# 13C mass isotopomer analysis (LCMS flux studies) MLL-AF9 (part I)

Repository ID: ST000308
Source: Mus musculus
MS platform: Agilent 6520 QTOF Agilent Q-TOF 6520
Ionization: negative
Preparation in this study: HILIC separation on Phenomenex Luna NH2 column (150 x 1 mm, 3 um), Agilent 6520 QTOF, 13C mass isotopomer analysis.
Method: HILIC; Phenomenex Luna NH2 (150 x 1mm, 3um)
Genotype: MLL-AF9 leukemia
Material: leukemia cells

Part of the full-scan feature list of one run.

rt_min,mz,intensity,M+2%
27.09,463.036,3.1e3,-
27.09,288.095,2.7e3,-
27.09,331.103,2.5e3,-
27.09,269.247,2.4e3,-
27.09,502.255,2.1e3,-
27.09,474.232,1.9e3,-
27.09,497.286,1.8e3,-
27.09,307.193,1.7e3,-
27.09,679.343,1.5e3,-
27.09,431.179,1.4e3,-
27.09,446.228,1.4e3,-
27.09,317.095,1.2e3,-
27.10,477.059,1.8e3,-
27.10,329.088,1.6e3,-
27.10,374.143,1.5e3,-
27.10,397.011,1.4e3,-
27.12,236.170,1.3e3,-
27.12,691.343,1.3e3,-
27.14,420.084,1.4e3,-
27.17,468.145,2.3e3,-
27.17,650.138,1.4e3,-
27.19,372.133,1.5e3,-
27.20,513.067,2.6e3,72
27.20,587.106,2.6e3,-
27.20,597.097,2.6e3,-
27.22,559.176,1.3e3,-
27.25,347.089,5.6e3,50
27.25,387.062,4.6e3,-
27.25,913.484,1.6e3,-
27.25,937.477,1.3e3,-
27.27,343.087,1.8e3,-
27.27,456.236,1.6e3,-
27.27,409.130,1.5e3,-
27.27,887.556,1.3e3,-
27.27,570.100,1.3e3,-
27.29,966.517,3.0e3,-
27.29,649.206,2.5e3,-
27.29,967.013,1.7e3,-
27.29,371.088,1.4e3,-
27.30,483.133,3.6e3,-
27.30,482.251,2.1e3,-
27.30,623.088,1.5e3,-
27.30,371.083,1.4e3,-
27.30,661.369,1.4e3,-
27.30,504.091,1.2e3,-
27.32,345.079,3.4e3,-
27.32,569.096,2.3e3,-
27.32,941.513,2.0e3,-
27.32,931.996,2.0e3,-
27.32,537.039,1.9e3,-
27.32,289.063,1.7e3,-
27.32,471.106,1.5e3,-
27.32,945.007,1.4e3,-
27.32,635.338,1.4e3,-
27.34,134.893,4.0e3,-
27.34,343.085,3.0e3,-
27.34,944.528,2.6e3,-
27.34,493.107,1.3e3,-
27.35,525.132,4.3e3,-
27.35,967.521,2.2e3,-
27.35,455.060,1.9e3,-
27.35,271.098,1.8e3,-
27.35,483.257,1.3e3,-
27.37,965.512,3.2e3,-
27.39,834.527,5.4e3,-
27.39,931.490,1.7e3,-
27.39,942.517,1.2e3,-
27.40,471.258,3.4e3,-
27.40,897.285,3.3e3,-
27.40,957.250,2.3e3,-
27.42,1140.077,3.0e3,-
27.42,966.006,1.7e3,-
27.42,589.385,1.3e3,-
27.44,835.531,3.7e3,-
27.44,345.074,3.0e3,-
27.45,311.114,5.5e3,14
27.45,943.530,3.4e3,-
27.45,898.285,2.1e3,45
27.45,425.055,1.9e3,-
27.45,600.104,1.7e3,-
27.47,819.308,4.8e3,37
27.47,451.161,4.3e3,-
27.47,471.763,1.6e3,-
27.47,793.309,1.5e3,61
27.49,452.160,2.5e3,-
27.49,457.745,1.7e3,-
27.49,289.065,1.5e3,-
27.50,663.458,2.2e3,-
27.50,548.108,1.4e3,-
27.52,489.275,1.6e3,-
27.52,745.555,1.3e3,-
27.54,749.528,1.6e3,-
27.55,608.057,2.1e3,-
27.57,609.056,2.8e3,-
27.57,623.101,2.6e3,32
27.59,330.918,3.3e3,-
27.59,312.906,1.9e3,-
27.59,260.918,1.5e3,-
27.59,195.032,1.3e3,-
27.59,425.086,1.2e3,-
27.60,607.056,4.1e3,-
27.60,621.115,2.7e3,-
27.62,617.120,4.4e3,-
27.62,419.083,4.0e3,-
27.62,458.063,2.7e3,-
27.62,501.261,2.1e3,-
27.62,458.238,1.6e3,-
27.62,727.438,1.4e3,-
27.62,622.442,1.3e3,-
27.64,345.085,3.7e3,-
27.64,289.059,2.2e3,-
27.64,734.496,2.2e3,-
27.64,274.049,2.0e3,-
27.64,472.108,1.9e3,-
27.64,232.923,1.9e3,-
27.64,405.029,1.7e3,-
27.64,332.916,1.5e3,-
27.64,401.192,1.2e3,-
27.64,866.550,1.2e3,-
27.65,599.112,4.6e3,-
27.65,713.063,3.3e3,-
27.65,400.053,2.2e3,-
27.65,738.504,1.8e3,-
27.65,689.483,1.8e3,-
27.65,331.103,1.6e3,-
27.65,261.056,1.6e3,-
27.65,653.473,1.3e3,-
27.65,141.016,1.2e3,-
27.67,271.156,3.3e3,-
27.67,457.244,2.9e3,-
27.67,731.089,1.4e3,-
27.67,889.562,1.4e3,-
27.67,504.096,1.3e3,-
27.69,467.127,3.7e3,-
27.69,915.500,3.2e3,37
27.69,619.127,2.4e3,-
27.69,688.492,2.4e3,-
27.69,423.091,2.2e3,-
27.69,388.131,2.1e3,-
27.69,329.090,1.6e3,-
27.69,661.503,1.5e3,-
27.70,621.439,3.2e3,-
27.70,211.078,2.9e3,-
27.70,650.473,2.5e3,-
27.70,844.503,1.5e3,-
27.70,273.154,1.3e3,-
27.74,306.074,2.2e3,-
27.74,889.547,1.3e3,-
27.74,739.506,1.3e3,-
27.74,415.184,1.3e3,-
27.75,763.524,2.9e3,-
27.75,543.123,2.5e3,-
27.75,818.473,2.0e3,-
27.75,753.452,1.7e3,-
27.77,613.159,4.3e3,42
27.77,671.137,3.0e3,-
27.77,271.100,1.7e3,-
27.77,853.132,1.4e3,-
27.77,330.083,1.4e3,-
27.77,446.232,1.3e3,-
27.77,389.121,1.3e3,-
27.79,513.295,1.3e3,-
27.80,580.091,4.2e3,-
27.80,889.557,1.6e3,-
27.80,544.127,1.3e3,-
27.82,850.556,1.8e3,-
27.82,274.052,1.7e3,-
27.84,463.143,2.3e3,-
27.84,561.255,2.1e3,-
27.84,486.254,1.5e3,-
27.85,621.127,1.4e3,-
27.85,587.106,1.3e3,-
27.85,792.167,1.2e3,-
27.87,959.018,4.7e3,-
27.87,343.087,1.9e3,-
27.87,871.565,1.6e3,-
27.87,774.522,1.3e3,-
27.89,763.171,2.8e3,-
27.89,331.105,1.5e3,-
27.89,909.259,1.4e3,-
27.89,281.248,1.4e3,-
27.90,945.515,2.5e3,-
27.90,136.891,1.5e3,-
27.92,673.123,2.1e3,-
27.92,753.461,1.8e3,-
27.92,585.109,1.4e3,-
27.94,259.918,1.3e3,-
27.94,696.465,1.3e3,-
27.95,719.173,5.0e3,-
27.95,751.457,4.5e3,-
27.95,437.265,2.3e3,-
27.97,789.080,2.5e3,-
27.97,531.087,1.6e3,-
27.99,849.554,3.7e3,-
27.99,731.113,2.5e3,-
27.99,312.171,1.6e3,-
28.00,695.463,2.4e3,-
28.00,774.521,2.0e3,-
28.00,662.216,1.5e3,-
28.00,249.158,1.3e3,-
28.00,249.973,1.3e3,-
28.02,265.146,3.1e3,-
28.02,525.100,2.5e3,-
28.02,749.490,2.1e3,-
28.02,711.462,2.0e3,-
28.02,393.281,1.6e3,-
28.02,465.276,1.5e3,-
28.02,777.477,1.4e3,-
28.02,459.018,1.4e3,-
28.02,745.155,1.3e3,-
28.02,268.154,1.3e3,-
28.04,463.280,1.9e3,-
28.04,848.555,1.7e3,-
28.04,721.479,1.3e3,-
28.04,703.504,1.2e3,-
28.04,835.527,1.2e3,-
28.05,847.587,1.7e3,-
28.05,868.499,1.5e3,-
28.05,236.173,1.2e3,-
28.07,541.162,4.5e3,-
28.07,845.495,2.5e3,-
28.07,529.078,2.1e3,-
28.07,721.170,2.0e3,-
28.07,289.060,2.0e3,-
28.07,753.465,2.0e3,-
28.07,850.169,1.9e3,-
28.09,778.151,4.9e3,-
28.09,808.511,1.4e3,-
28.10,545.126,2.8e3,-
28.10,852.148,1.5e3,-
28.10,861.517,1.4e3,-
28.10,419.250,1.3e3,-
28.12,543.136,4.9e3,-
28.12,581.099,4.1e3,-
28.12,720.174,3.1e3,-
28.12,463.146,2.2e3,-
28.12,862.458,1.2e3,-
28.14,311.167,5.3e3,-
28.14,286.100,1.4e3,-
28.14,359.116,1.3e3,-
28.14,331.101,1.3e3,-
28.15,846.491,2.7e3,-
28.15,697.453,1.9e3,-
28.15,862.563,1.3e3,-
28.15,698.487,1.3e3,-
28.15,765.529,1.2e3,-
28.17,752.463,2.8e3,-
28.17,860.460,2.2e3,-
28.19,263.005,1.3e3,-
28.19,770.535,1.2e3,-
28.20,141.015,1.5e3,-
28.20,603.226,1.3e3,-
28.22,844.493,4.2e3,-
28.22,271.098,1.9e3,-
28.22,853.137,1.5e3,-
28.24,791.177,3.2e3,84
28.24,712.220,2.2e3,-
28.24,779.149,1.9e3,-
28.24,790.542,1.5e3,-
28.29,593.157,5.1e3,-
28.29,697.467,1.7e3,-
28.29,861.226,1.3e3,-
28.30,848.622,1.4e3,-
28.32,733.216,5.8e3,-
28.32,791.197,3.2e3,-
28.32,747.527,2.3e3,-
28.32,735.220,2.3e3,-
28.34,289.057,2.1e3,-
28.34,525.112,1.7e3,-
28.34,849.643,1.4e3,-
28.34,211.080,1.4e3,-
28.34,371.241,1.2e3,-
28.35,825.546,1.8e3,-
28.37,393.278,2.1e3,-
28.37,695.453,1.9e3,-
28.39,734.218,3.2e3,-
28.39,470.256,1.7e3,-
28.40,274.050,1.8e3,-
28.40,467.138,1.7e3,-
28.42,330.082,1.3e3,-
28.44,739.182,4.5e3,-
28.44,824.545,3.8e3,-
28.44,487.276,1.2e3,-
28.45,583.202,1.7e3,-
28.47,746.533,4.3e3,-
28.47,463.142,4.0e3,-
28.47,662.224,3.6e3,-
28.47,839.549,1.2e3,-
28.49,392.290,3.3e3,-
28.49,593.131,2.0e3,-
28.49,815.190,1.6e3,65
28.49,256.235,1.5e3,-
28.49,742.182,1.4e3,-
28.50,482.249,1.3e3,-
28.52,795.187,1.6e3,-
28.52,613.157,1.2e3,-
28.57,289.062,1.9e3,-
28.59,909.139,4.1e3,-
28.59,697.466,2.4e3,-
28.59,388.130,1.6e3,-
28.59,804.553,1.5e3,-
28.59,846.619,1.3e3,-
28.60,850.172,5.6e3,-
28.60,907.139,4.6e3,-
28.60,862.224,2.3e3,-
28.60,848.641,2.0e3,-
28.60,543.101,1.5e3,-
28.62,741.525,4.8e3,-
28.62,800.542,3.7e3,31
28.62,764.533,2.7e3,-
28.62,801.134,1.3e3,-
28.62,823.583,1.3e3,-
28.64,910.141,2.4e3,37
28.64,849.620,1.7e3,-
28.64,331.266,1.4e3,-
28.64,525.139,1.3e3,-
28.65,908.141,3.3e3,-
28.65,676.493,3.0e3,-
28.65,863.222,2.8e3,46
28.65,274.051,2.1e3,-
28.65,359.118,1.4e3,-
28.65,332.914,1.3e3,-
28.65,248.042,1.2e3,-
28.67,649.136,5.8e3,68
28.67,725.466,3.9e3,-
28.67,861.223,3.6e3,-
28.67,852.170,1.5e3,-
28.67,778.552,1.4e3,-
28.67,931.492,1.3e3,-
28.67,447.223,1.3e3,-
28.69,774.530,5.0e3,29
28.69,470.253,1.9e3,-
28.69,195.031,1.7e3,-
28.69,330.080,1.7e3,-
28.69,780.474,1.3e3,-
28.70,931.484,1.5e3,-
28.70,312.169,1.2e3,-
28.72,567.212,1.7e3,-
28.72,582.074,1.5e3,-
28.72,807.235,1.2e3,-
28.74,617.153,2.2e3,72
28.74,592.403,1.9e3,-
28.74,331.104,1.6e3,-
28.74,347.089,1.5e3,-
28.74,312.907,1.4e3,-
28.75,271.155,2.5e3,-
28.75,831.443,1.4e3,-
28.75,705.483,1.3e3,-
28.77,345.088,3.1e3,-
28.77,716.513,2.0e3,-
28.77,721.478,1.3e3,-
28.77,447.232,1.3e3,-
28.79,914.244,2.4e3,-
28.79,195.033,1.2e3,-
28.80,720.220,3.1e3,-
28.80,804.563,1.8e3,-
28.80,932.495,1.3e3,-
28.82,580.079,3.2e3,-
28.82,259.920,1.5e3,-
28.84,467.133,1.5e3,-
28.84,248.041,1.4e3,-
28.85,719.216,5.1e3,-
28.85,667.179,1.8e3,-
28.85,846.629,1.3e3,-
28.87,661.509,2.5e3,-
28.87,722.198,2.3e3,35
28.87,811.959,1.4e3,-
28.87,829.950,1.4e3,-
28.89,446.234,2.1e3,-
28.89,862.575,1.4e3,-
28.89,288.067,1.2e3,-
28.90,504.097,1.8e3,-
28.90,623.083,1.2e3,-
28.92,830.439,1.8e3,-
28.92,227.200,1.3e3,-
28.92,281.248,1.3e3,-
28.94,345.085,3.2e3,-
28.94,772.544,2.9e3,-
28.94,1047.211,1.5e3,-
28.94,752.505,1.3e3,-
28.94,389.123,1.2e3,-
28.95,691.484,1.5e3,-
28.95,306.074,1.4e3,-
28.95,771.545,1.3e3,-
28.95,1045.210,1.2e3,-
28.97,470.253,1.5e3,-
28.97,726.480,1.4e3,-
28.99,697.478,2.9e3,-
28.99,773.544,1.7e3,-
29.00,711.464,1.5e3,-
29.00,332.917,1.3e3,-
29.02,673.249,3.3e3,38
29.02,235.180,2.7e3,-
29.04,417.320,4.6e3,-
29.05,265.148,2.3e3,-
29.05,660.510,2.2e3,-
29.05,516.277,2.1e3,-
29.05,249.974,1.6e3,-
29.05,703.511,1.5e3,-
29.05,328.033,1.4e3,-
